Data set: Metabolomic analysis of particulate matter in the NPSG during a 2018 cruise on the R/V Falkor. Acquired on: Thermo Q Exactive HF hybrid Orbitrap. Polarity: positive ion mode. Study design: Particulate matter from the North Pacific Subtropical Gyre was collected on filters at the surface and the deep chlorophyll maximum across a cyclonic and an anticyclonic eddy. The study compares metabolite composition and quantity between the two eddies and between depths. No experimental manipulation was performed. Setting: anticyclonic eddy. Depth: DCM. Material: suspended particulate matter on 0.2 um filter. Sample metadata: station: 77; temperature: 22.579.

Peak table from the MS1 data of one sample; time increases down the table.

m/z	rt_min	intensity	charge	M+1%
763.008	8.33	8.7e4	-	-
127.050	8.33	5.2e4	-	-
84.045	8.33	3.0e4	-	-
335.189	8.35	3.9e4	-	-
139.087	8.35	3.4e4	-	-
304.212	8.35	3.3e4	-	-
101.071	8.36	3.9e4	-	-
207.102	8.38	4.3e4	-	-
149.133	8.38	3.7e4	-	-
753.023	8.39	1.0e5	-	-
176.092	8.39	3.8e4	-	-
237.112	8.39	3.7e4	-	-
114.987	8.39	3.5e4	-	-
761.011	8.41	1.8e5	-	-
242.223	8.41	1.0e5	-	-
143.107	8.41	3.7e4	-	-
385.995	8.44	4.0e4	-	-
382.000	8.45	8.4e4	-	-
383.997	8.47	7.8e4	-	-
347.000	8.47	5.5e4	-	-
332.170	8.47	3.6e4	-	-
161.092	8.48	4.3e4	-	-
575.034	8.48	3.7e4	-	-
184.097	8.48	3.3e4	-	-
724.013	8.50	5.7e4	-	-
327.180	8.53	3.8e4	-	-
88.113	8.55	2.0e5	-	-
99.980	8.55	4.4e4	-	-
113.071	8.55	3.8e4	-	-
574.035	8.55	3.5e4	-	-
374.217	8.56	3.5e4	-	-
207.138	8.56	3.2e4	-	-
181.999	8.58	5.9e4	-	-
143.154	8.58	5.4e4	-	-
734.044	8.58	4.1e4	-	-
105.045	8.58	3.9e4	-	-
268.154	8.58	3.2e4	-	-
722.017	8.59	1.2e5	-	-
341.009	8.59	8.7e4	-	-
167.143	8.59	4.6e4	-	-
